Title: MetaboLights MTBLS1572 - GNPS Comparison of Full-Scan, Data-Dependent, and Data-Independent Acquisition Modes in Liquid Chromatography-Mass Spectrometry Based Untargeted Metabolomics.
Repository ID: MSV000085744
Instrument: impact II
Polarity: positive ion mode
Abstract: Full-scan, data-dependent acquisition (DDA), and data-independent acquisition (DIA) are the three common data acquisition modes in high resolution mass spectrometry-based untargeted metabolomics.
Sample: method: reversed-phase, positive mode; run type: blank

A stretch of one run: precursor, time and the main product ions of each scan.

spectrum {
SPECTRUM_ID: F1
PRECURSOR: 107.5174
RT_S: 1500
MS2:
(53.939, 21)
(55.934, 416)
(70.942, 26)
(72.937, 390)
(77.999, 137)
(81.937, 59)
(84.003, 23)
(86.007, 68)
(87.004, 999)
(90.948, 226)
(95.011, 52)
(96.010, 621)
(97.953, 24)
(99.948, 437)
(100.944, 48)
(105.015, 63)
}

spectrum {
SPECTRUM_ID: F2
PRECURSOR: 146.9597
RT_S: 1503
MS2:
(60.986, 313)
(62.982, 198)
(64.978, 149)
(72.937, 62)
(78.997, 268)
(80.993, 328)
(82.989, 148)
(88.993, 72)
(90.988, 104)
(92.984, 87)
(97.008, 120)
(99.003, 298)
(100.999, 254)
(104.010, 74)
(106.004, 290)
(122.019, 195)
(124.015, 999)
(142.026, 93)
}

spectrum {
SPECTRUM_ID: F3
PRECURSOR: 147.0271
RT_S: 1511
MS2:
(60.987, 199)
(62.982, 202)
(64.978, 128)
(78.997, 231)
(80.993, 366)
(82.988, 188)
(88.993, 77)
(90.988, 87)
(97.008, 118)
(99.003, 356)
(100.999, 204)
(104.009, 77)
(106.004, 324)
(120.990, 66)
(122.019, 219)
(124.015, 999)
(134.011, 51)
(142.025, 136)
}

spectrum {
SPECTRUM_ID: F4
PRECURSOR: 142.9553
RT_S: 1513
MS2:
(55.934, 294)
(56.942, 999)
(60.987, 62)
(62.983, 39)
(67.935, 59)
(72.937, 196)
(74.953, 61)
(78.997, 72)
(80.993, 80)
(90.948, 92)
(97.008, 55)
(97.969, 139)
(99.003, 71)
(104.009, 107)
(113.964, 102)
(118.943, 90)
(122.020, 150)
(131.974, 41)
}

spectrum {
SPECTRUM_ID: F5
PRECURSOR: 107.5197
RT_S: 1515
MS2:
(53.939, 21)
(55.934, 373)
(70.941, 25)
(72.937, 364)
(77.999, 153)
(81.938, 52)
(86.007, 94)
(87.004, 999)
(90.948, 228)
(95.012, 62)
(96.010, 651)
(99.948, 446)
(100.944, 44)
(105.015, 70)
}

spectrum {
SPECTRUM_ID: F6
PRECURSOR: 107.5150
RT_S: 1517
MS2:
(53.939, 23)
(55.934, 402)
(72.937, 370)
(77.999, 119)
(80.993, 20)
(81.937, 53)
(86.007, 74)
(87.004, 999)
(90.948, 220)
(95.012, 42)
(96.010, 650)
(97.953, 40)
(99.948, 413)
(100.943, 42)
(105.015, 69)
}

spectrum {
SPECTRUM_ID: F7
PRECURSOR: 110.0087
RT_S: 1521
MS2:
(55.934, 355)
(57.934, 52)
(70.942, 39)
(72.937, 360)
(77.999, 146)
(81.937, 40)
(86.007, 91)
(87.004, 999)
(88.005, 27)
(90.948, 227)
(95.012, 39)
(96.010, 683)
(97.009, 44)
(97.953, 30)
(99.948, 392)
(100.945, 33)
(105.015, 31)
(106.014, 34)
}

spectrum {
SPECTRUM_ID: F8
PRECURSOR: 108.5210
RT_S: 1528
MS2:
(55.934, 305)
(57.935, 46)
(70.942, 36)
(72.937, 346)
(77.999, 132)
(81.937, 61)
(82.997, 27)
(86.007, 75)
(87.004, 999)
(88.006, 33)
(90.948, 214)
(95.012, 36)
(96.010, 648)
(97.011, 29)
(97.953, 25)
(99.948, 426)
(100.944, 48)
(105.015, 42)
}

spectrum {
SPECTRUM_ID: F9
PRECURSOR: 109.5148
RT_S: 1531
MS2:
(53.939, 24)
(55.934, 370)
(57.935, 34)
(70.942, 28)
(72.937, 379)
(77.999, 154)
(81.937, 60)
(86.006, 86)
(87.004, 999)
(88.004, 45)
(90.948, 219)
(95.012, 47)
(96.009, 675)
(97.010, 75)
(98.008, 24)
(99.948, 480)
(100.943, 47)
(105.015, 79)
}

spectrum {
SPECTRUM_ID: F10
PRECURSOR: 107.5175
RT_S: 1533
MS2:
(55.934, 381)
(70.941, 35)
(72.937, 325)
(77.999, 177)
(81.938, 36)
(86.006, 73)
(87.004, 999)
(90.948, 210)
(95.012, 46)
(96.010, 672)
(97.953, 32)
(99.948, 404)
(100.944, 36)
(105.014, 50)
}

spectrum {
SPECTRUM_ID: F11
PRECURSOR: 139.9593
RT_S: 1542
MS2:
(54.947, 76)
(55.934, 275)
(56.942, 999)
(67.935, 169)
(72.937, 195)
(74.953, 56)
(90.947, 75)
(97.969, 165)
(113.964, 124)
(118.943, 119)
(136.954, 48)
}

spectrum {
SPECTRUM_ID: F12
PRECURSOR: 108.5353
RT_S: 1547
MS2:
(55.934, 398)
(57.935, 51)
(70.942, 35)
(72.937, 390)
(77.999, 108)
(81.938, 44)
(86.007, 63)
(87.004, 999)
(88.005, 40)
(90.948, 254)
(95.012, 38)
(96.010, 685)
(97.010, 69)
(99.948, 402)
(100.945, 31)
(105.015, 81)
(106.016, 40)
}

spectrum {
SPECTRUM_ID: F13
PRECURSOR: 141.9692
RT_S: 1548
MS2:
(54.946, 62)
(55.934, 256)
(56.942, 999)
(67.935, 100)
(72.937, 136)
(74.953, 75)
(80.993, 40)
(84.959, 55)
(90.948, 81)
(97.008, 41)
(97.969, 187)
(113.963, 94)
(118.942, 76)
(122.020, 45)
(131.975, 59)
(136.955, 39)
}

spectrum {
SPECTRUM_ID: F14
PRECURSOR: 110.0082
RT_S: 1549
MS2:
(55.934, 262)
(57.935, 51)
(70.942, 36)
(72.937, 307)
(77.999, 132)
(81.937, 39)
(86.007, 75)
(87.004, 999)
(90.948, 179)
(95.012, 27)
(96.010, 599)
(97.010, 62)
(98.008, 30)
(99.948, 317)
(100.944, 33)
(105.015, 48)
(106.017, 32)
}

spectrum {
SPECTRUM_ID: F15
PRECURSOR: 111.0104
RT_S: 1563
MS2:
(55.934, 353)
(56.965, 72)
(57.935, 77)
(72.937, 413)
(77.999, 87)
(81.938, 53)
(87.004, 999)
(90.948, 295)
(96.010, 731)
(97.009, 62)
(97.029, 64)
(99.948, 467)
(105.015, 52)
(106.014, 76)
(108.958, 90)
}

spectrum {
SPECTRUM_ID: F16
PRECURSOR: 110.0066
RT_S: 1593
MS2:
(55.934, 301)
(56.964, 56)
(57.935, 62)
(72.937, 337)
(77.998, 152)
(87.004, 999)
(90.948, 260)
(96.010, 626)
(97.010, 76)
(99.948, 453)
(100.943, 53)
}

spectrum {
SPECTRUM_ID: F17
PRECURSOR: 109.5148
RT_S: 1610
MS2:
(55.934, 361)
(56.965, 54)
(57.935, 67)
(72.937, 378)
(77.999, 111)
(81.937, 58)
(86.006, 54)
(87.004, 999)
(90.948, 249)
(96.009, 733)
(99.948, 454)
(105.015, 79)
}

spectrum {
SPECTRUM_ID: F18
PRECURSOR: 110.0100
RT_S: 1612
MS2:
(55.934, 402)
(72.937, 437)
(77.999, 109)
(81.938, 54)
(86.007, 89)
(87.004, 999)
(90.948, 252)
(96.010, 706)
(97.010, 67)
(99.948, 363)
(100.944, 76)
(105.015, 95)
}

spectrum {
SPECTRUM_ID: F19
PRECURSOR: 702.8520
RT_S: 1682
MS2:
(90.977, 474)
(158.964, 358)
(226.951, 999)
(227.955, 36)
(294.939, 48)
(362.926, 229)
(430.914, 495)
(431.917, 35)
(498.903, 147)
(566.888, 149)
(634.874, 65)
}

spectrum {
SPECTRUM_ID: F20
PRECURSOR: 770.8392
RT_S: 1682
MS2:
(90.977, 367)
(158.964, 290)
(226.951, 999)
(227.954, 30)
(294.939, 75)
(362.925, 271)
(430.914, 300)
(431.918, 24)
(498.901, 215)
(566.890, 162)
(634.877, 130)
(702.865, 77)
(770.847, 35)
}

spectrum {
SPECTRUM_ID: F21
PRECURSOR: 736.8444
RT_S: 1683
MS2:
(90.977, 555)
(158.965, 381)
(226.952, 999)
(227.954, 26)
(228.955, 22)
(294.941, 78)
(362.927, 374)
(363.932, 22)
(430.914, 376)
(431.920, 23)
(498.902, 118)
(566.888, 88)
(634.877, 78)
(702.869, 102)
}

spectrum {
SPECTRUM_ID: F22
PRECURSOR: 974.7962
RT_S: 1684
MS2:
(90.977, 414)
(158.964, 301)
(226.952, 999)
(294.939, 73)
(362.925, 340)
(430.914, 393)
(431.915, 37)
(498.901, 184)
(566.887, 146)
(634.878, 116)
(702.866, 108)
(770.849, 121)
(838.833, 150)
(906.830, 154)
(940.820, 48)
}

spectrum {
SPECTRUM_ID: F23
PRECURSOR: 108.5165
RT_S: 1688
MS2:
(53.939, 52)
(55.934, 412)
(57.935, 112)
(72.937, 416)
(77.999, 157)
(81.938, 51)
(86.007, 79)
(87.004, 999)
(88.004, 44)
(90.948, 236)
(96.009, 806)
(97.009, 83)
(99.948, 399)
(105.014, 57)
}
